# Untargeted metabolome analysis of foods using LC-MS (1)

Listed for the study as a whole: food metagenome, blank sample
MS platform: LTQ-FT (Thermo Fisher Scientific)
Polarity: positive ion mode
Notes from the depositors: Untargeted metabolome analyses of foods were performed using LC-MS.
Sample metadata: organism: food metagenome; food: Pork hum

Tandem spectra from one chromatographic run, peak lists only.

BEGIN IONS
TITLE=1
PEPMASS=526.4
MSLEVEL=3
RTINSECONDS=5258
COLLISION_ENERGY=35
156.8 26
180.8 41
219.3 7
269.3 100
END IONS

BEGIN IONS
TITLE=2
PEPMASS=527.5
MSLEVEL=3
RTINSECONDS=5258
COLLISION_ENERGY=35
181.0 100
181.8 7
186.2 6
229.3 28
269.3 5
270.0 7
270.7 5
345.3 10
END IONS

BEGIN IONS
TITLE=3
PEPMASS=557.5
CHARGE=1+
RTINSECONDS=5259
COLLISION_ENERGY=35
271.2 4
303.3 4
337.4 4
355.3 3
365.4 3
369.3 3
387.3 6
397.5 3
401.3 6
409.4 5
415.5 15
423.4 8
441.1 3
451.5 5
459.6 6
465.4 3
473.4 5
487.4 8
501.6 5
503.4 16
521.5 75
539.5 100
END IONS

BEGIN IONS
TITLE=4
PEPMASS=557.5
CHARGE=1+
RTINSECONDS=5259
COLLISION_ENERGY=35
369.5 6
387.5 7
398.9 5
401.5 7
405.3 7
409.5 7
415.5 14
416.5 5
423.5 7
445.3 6
451.4 7
459.5 6
465.5 5
473.5 11
487.4 17
501.6 7
503.6 16
504.5 8
521.5 79
522.6 61
539.5 100
540.5 54
END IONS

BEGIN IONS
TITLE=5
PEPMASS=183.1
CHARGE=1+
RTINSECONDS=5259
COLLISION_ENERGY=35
128.9 10
146.8 49
164.9 100
END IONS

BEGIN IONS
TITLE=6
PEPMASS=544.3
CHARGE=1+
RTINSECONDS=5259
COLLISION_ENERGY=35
184.1 14
432.4 3
526.4 100
527.5 76
END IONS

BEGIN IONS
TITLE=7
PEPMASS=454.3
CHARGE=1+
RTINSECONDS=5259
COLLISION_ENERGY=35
139.0 8
167.2 8
193.2 7
241.3 34
259.1 13
269.3 13
293.6 26
307.3 7
311.4 41
313.6 35
323.1 8
339.5 6
353.1 6
364.7 9
378.5 12
395.3 7
410.3 12
417.5 20
418.5 16
423.2 9
426.2 26
436.3 100
END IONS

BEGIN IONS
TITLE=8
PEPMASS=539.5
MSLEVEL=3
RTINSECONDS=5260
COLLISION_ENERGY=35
351.4 2
353.3 4
365.5 4
397.4 2
419.3 2
423.4 3
425.6 4
433.3 2
455.5 3
503.5 10
519.6 2
521.6 100
END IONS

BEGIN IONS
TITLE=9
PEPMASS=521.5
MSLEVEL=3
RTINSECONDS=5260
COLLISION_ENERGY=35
267.2 7
293.2 7
351.4 7
365.5 8
367.3 6
379.2 8
391.5 6
393.4 9
405.3 6
407.6 5
409.7 12
419.3 9
421.4 8
433.3 14
437.6 7
447.3 14
451.5 5
453.5 6
465.5 9
479.5 5
485.7 9
503.6 100
END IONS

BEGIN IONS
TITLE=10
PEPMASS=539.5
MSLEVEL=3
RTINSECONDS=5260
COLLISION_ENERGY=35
253.4 2
283.1 3
327.2 3
367.3 4
369.3 3
395.3 3
397.3 3
408.1 3
409.4 7
413.3 8
419.5 3
421.5 3
423.6 5
427.5 4
433.6 3
441.3 3
447.5 4
451.4 6
465.5 5
469.5 3
503.7 18
521.5 100
END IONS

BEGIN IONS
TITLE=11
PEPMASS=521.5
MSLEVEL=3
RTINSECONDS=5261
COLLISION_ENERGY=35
169.3 6
209.2 7
211.2 8
213.1 9
267.3 12
279.3 8
293.3 10
295.5 7
311.4 7
335.1 30
351.2 12
353.5 25
358.6 8
381.6 13
392.5 7
393.8 10
409.5 22
420.8 8
423.4 20
425.5 9
451.3 18
503.5 100
END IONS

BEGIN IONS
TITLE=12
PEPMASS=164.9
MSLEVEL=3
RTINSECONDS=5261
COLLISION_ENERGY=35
128.9 20
146.9 100
END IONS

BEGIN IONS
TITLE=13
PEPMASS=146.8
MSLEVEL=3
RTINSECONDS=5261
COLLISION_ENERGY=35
68.9 100
71.1 14
84.8 9
102.7 5
105.2 3
111.1 7
128.9 16
END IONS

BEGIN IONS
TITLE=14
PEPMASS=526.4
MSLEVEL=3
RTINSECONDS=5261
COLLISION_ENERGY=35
179.9 14
181.0 100
184.9 18
199.2 32
222.3 50
269.4 21
279.4 11
437.4 13
467.4 27
509.9 38
END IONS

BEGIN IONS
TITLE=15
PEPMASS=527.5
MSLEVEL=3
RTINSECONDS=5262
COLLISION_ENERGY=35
166.3 92
181.0 96
181.7 58
204.0 51
472.2 52
503.4 100
509.4 50
END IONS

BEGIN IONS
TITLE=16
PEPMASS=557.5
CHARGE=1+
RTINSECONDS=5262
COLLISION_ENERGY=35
223.3 3
301.5 3
305.4 3
307.3 4
369.4 5
381.5 4
401.5 3
405.5 3
409.5 6
415.4 8
423.5 9
429.5 3
433.5 3
437.4 8
451.4 6
459.4 3
473.6 3
487.6 8
501.5 3
503.6 15
521.5 100
539.4 92
END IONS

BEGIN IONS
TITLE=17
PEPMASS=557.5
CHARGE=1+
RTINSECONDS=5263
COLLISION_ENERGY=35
279.3 8
369.4 9
384.4 6
387.4 21
395.5 7
397.5 8
401.4 7
415.5 19
419.4 6
423.4 10
433.4 7
437.3 6
451.5 9
459.5 13
465.4 8
473.3 9
487.5 16
503.4 24
521.5 94
522.5 55
539.5 100
540.5 66
END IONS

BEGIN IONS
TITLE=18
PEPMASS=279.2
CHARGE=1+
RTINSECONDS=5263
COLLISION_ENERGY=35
95.0 11
123.1 7
137.0 15
137.9 20
151.1 14
152.1 20
164.2 11
165.1 10
166.1 8
174.1 11
179.0 8
180.2 12
182.1 9
188.1 9
195.2 17
196.2 18
209.6 21
210.3 24
220.3 8
224.2 27
244.2 64
262.3 100
END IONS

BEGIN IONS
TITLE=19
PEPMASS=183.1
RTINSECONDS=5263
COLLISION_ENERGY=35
128.9 10
146.9 53
164.9 100
END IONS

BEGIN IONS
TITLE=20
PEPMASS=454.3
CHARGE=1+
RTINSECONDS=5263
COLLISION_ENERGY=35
184.0 12
219.2 15
223.0 18
229.0 7
241.1 9
259.3 11
283.4 28
297.3 8
311.2 27
324.3 7
353.5 21
377.4 9
382.5 18
393.4 9
395.6 24
397.3 21
413.3 9
421.2 8
426.2 37
435.2 6
436.2 100
437.4 21
END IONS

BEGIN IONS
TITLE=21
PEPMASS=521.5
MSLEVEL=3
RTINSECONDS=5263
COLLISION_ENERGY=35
213.2 11
237.3 11
253.2 13
281.3 11
307.3 8
323.3 13
337.5 16
367.5 23
379.4 9
381.5 17
395.5 19
409.6 12
411.4 11
423.4 33
437.3 31
439.4 10
447.6 9
451.3 13
461.6 8
465.6 11
503.5 100
504.1 14
END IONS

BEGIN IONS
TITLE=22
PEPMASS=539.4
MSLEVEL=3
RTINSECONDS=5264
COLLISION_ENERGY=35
225.2 3
278.9 2
333.5 3
341.6 2
383.4 5
395.4 9
413.6 3
419.5 3
423.4 3
435.5 3
451.3 5
503.6 18
521.4 100
END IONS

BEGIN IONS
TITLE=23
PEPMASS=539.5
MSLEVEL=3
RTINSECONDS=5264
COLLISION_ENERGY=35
213.0 2
318.8 2
363.1 3
371.2 4
383.5 5
395.3 3
397.3 3
405.6 2
407.5 2
409.6 2
413.7 4
423.4 5
427.8 3
433.5 3
447.4 2
455.4 5
469.5 2
479.8 3
503.5 15
511.9 3
521.6 100
END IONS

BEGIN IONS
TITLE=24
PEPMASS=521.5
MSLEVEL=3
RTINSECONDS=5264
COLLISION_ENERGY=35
225.3 14
267.3 23
283.1 10
293.3 8
309.2 15
337.4 8
339.3 21
354.1 8
363.5 12
365.4 19
377.4 14
407.7 8
419.5 11
433.3 31
437.6 10
439.6 21
447.2 12
451.4 20
453.6 11
475.4 9
494.2 10
503.6 100
END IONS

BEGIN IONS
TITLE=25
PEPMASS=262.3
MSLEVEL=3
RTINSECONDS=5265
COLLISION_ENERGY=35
92.0 2
106.8 2
119.5 4
121.9 4
122.7 8
131.2 12
134.9 8
136.2 8
147.2 2
149.2 3
154.2 4
160.0 7
162.0 9
162.9 4
174.4 5
178.4 3
188.6 4
201.1 4
202.1 6
204.0 11
215.9 3
244.2 100
END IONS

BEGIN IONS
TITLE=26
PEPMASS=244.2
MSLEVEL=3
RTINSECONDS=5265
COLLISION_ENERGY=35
80.8 14
105.9 12
117.1 16
118.1 14
130.5 10
131.5 20
132.3 14
133.2 11
134.8 17
136.0 25
145.0 23
147.1 24
148.1 24
159.2 12
160.2 100
161.1 47
162.1 55
173.6 21
174.3 12
188.1 86
202.1 9
216.3 23
END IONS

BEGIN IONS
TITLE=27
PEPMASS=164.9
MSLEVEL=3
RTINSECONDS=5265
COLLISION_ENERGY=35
86.9 3
129.0 24
146.9 100
END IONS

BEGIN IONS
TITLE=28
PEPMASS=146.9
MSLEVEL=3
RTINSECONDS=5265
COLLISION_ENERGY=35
68.9 100
82.8 7
88.7 48
110.9 48
129.0 75
133.6 14
END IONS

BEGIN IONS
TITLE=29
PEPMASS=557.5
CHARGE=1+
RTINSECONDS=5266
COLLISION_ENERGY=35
197.1 6
223.8 6
325.1 7
339.4 7
387.5 14
395.5 6
401.5 12
402.5 6
409.2 6
415.5 9
419.4 6
423.3 7
433.5 7
459.6 13
487.6 10
501.4 6
503.4 19
504.7 17
521.5 80
522.5 76
539.5 100
540.6 96
END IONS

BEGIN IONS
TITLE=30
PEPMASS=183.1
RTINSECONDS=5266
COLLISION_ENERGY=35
129.0 11
146.3 6
147.0 41
164.9 100
END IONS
